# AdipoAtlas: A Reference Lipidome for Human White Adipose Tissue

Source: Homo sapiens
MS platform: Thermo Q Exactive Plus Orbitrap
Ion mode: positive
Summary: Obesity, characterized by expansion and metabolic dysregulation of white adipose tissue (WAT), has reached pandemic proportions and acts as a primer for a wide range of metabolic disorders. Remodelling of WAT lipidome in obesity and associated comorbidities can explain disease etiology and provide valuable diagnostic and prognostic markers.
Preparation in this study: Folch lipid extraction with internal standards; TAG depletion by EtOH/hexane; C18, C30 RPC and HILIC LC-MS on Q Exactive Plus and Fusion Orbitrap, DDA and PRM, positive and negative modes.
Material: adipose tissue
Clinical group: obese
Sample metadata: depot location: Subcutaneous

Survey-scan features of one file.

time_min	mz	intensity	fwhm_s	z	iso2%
9.35	572.364	4.6e5	35	-	-
9.35	223.096	3.1e5	9	-	-
9.38	439.608	3.9e5	26	-	-
9.39	199.189	1.0e6	13	1	-
9.39	199.039	9.1e5	9	-	-
9.39	495.241	3.5e5	6	1	-
9.40	222.005	4.4e5	77	-	-
9.40	286.201	3.5e5	7	1	-
9.40	439.943	3.0e5	23	-	-
9.41	214.085	7.7e5	17	-	-
9.44	159.970	1.4e6	3	-	-
9.44	211.012	7.0e5	63	-	-
9.45	158.013	1.4e6	9	-	-
9.45	606.370	1.7e6	24	1	-
9.45	158.973	1.4e6	9	-	-
9.48	199.039	8.4e5	4	-	-
9.48	223.097	2.7e5	7	-	-
9.49	158.154	6.2e5	14	-	-
9.51	606.871	1.1e6	23	-	-
9.52	158.973	1.4e6	3	-	-
9.54	176.983	4.7e5	82	-	-
9.54	485.781	2.3e5	48	-	-
9.57	158.013	1.3e6	2	-	-
9.57	223.096	3.1e5	11	-	-
9.61	162.969	4.6e5	9	-	-
9.63	158.973	1.5e6	6	-	-
9.63	159.970	1.5e6	11	-	-
9.65	211.012	6.4e5	4	-	-
9.65	651.900	3.3e5	50	-	-
9.66	158.013	1.4e6	4	-	-
9.66	158.973	1.4e6	4	-	-
9.66	260.186	4.1e5	6	1	-
9.67	159.970	1.5e6	8	-	-
9.67	175.985	1.1e6	32	-	-
9.68	199.039	8.9e5	17	-	-
9.68	158.154	6.9e5	4	-	-
9.68	228.069	5.5e5	305	-	-
9.69	673.412	8.2e5	48	1	-
9.69	177.055	5.0e5	49	-	-
9.69	594.377	4.7e5	34	2	-
9.70	210.058	8.5e5	177	-	-
9.70	158.013	1.4e6	3	-	-
9.74	214.085	8.3e5	4	-	-
9.76	158.973	1.3e6	6	-	-
9.76	454.284	7.2e5	39	3	-
9.77	158.154	6.1e5	43	-	-
9.77	616.892	2.8e5	33	-	-
9.77	223.097	2.7e5	9	-	-
9.79	199.999	1.7e6	37	-	-
9.79	199.039	8.1e5	9	-	-
9.79	189.073	3.1e5	12	-	-
9.81	534.312	2.4e6	7	1	5
9.81	618.333	6.0e5	15	-	-
9.83	159.970	1.4e6	6	-	-
9.83	214.085	6.0e5	4	-	-
9.83	454.953	2.2e5	17	-	-
9.83	211.012	7.1e5	11	-	-
9.83	162.969	3.5e5	2	-	-
9.86	158.973	1.4e6	11	-	-
9.86	629.386	4.5e5	22	-	-
9.86	176.023	3.7e5	118	-	-
9.87	241.204	2.1e5	12	2	-
9.89	628.383	1.8e6	24	2	-
9.89	630.406	2.3e5	20	-	-
9.91	159.970	1.4e6	2	-	-
9.91	214.085	7.2e5	12	-	-
9.93	162.969	3.9e5	6	-	-
9.94	159.970	1.5e6	5	-	-
9.94	158.013	1.3e6	3	-	-
9.95	255.226	1.5e6	6	1	-
9.96	167.049	4.1e5	119	-	-
9.98	673.913	3.0e5	16	-	-
9.99	246.170	6.0e5	7	-	-
9.99	159.030	3.2e5	15	-	-
10.00	171.149	6.1e5	102	-	-
10.00	214.096	5.0e5	2	-	-
10.01	180.978	7.6e5	100	-	-
10.04	616.390	4.6e5	34	-	-
10.04	167.048	3.9e5	7	-	-
10.05	158.973	1.4e6	4	-	-
10.05	507.794	2.3e5	51	-	-
10.08	211.012	7.8e5	16	-	-
10.10	158.013	1.4e6	11	-	-
10.10	223.096	2.9e5	17	-	-
10.11	158.973	1.3e6	7	-	-
10.14	162.969	4.0e5	12	-	-
10.15	468.959	1.1e6	44	3	-
10.20	214.085	8.3e5	19	-	-
10.21	199.039	9.4e5	21	-	-
10.21	158.973	1.3e6	3	-	-
10.23	158.013	1.4e6	4	-	-
10.24	211.012	7.7e5	12	-	-
10.25	578.338	1.5e6	7	1	5
10.26	662.359	4.4e5	10	1	9
10.27	158.973	1.4e6	8	-	-
10.28	162.969	4.1e5	6	-	-
10.28	340.197	3.7e5	8	2	-
10.28	189.073	3.0e5	21	-	-
10.28	212.074	1.6e6	34	-	-
10.29	159.970	1.5e6	19	-	-
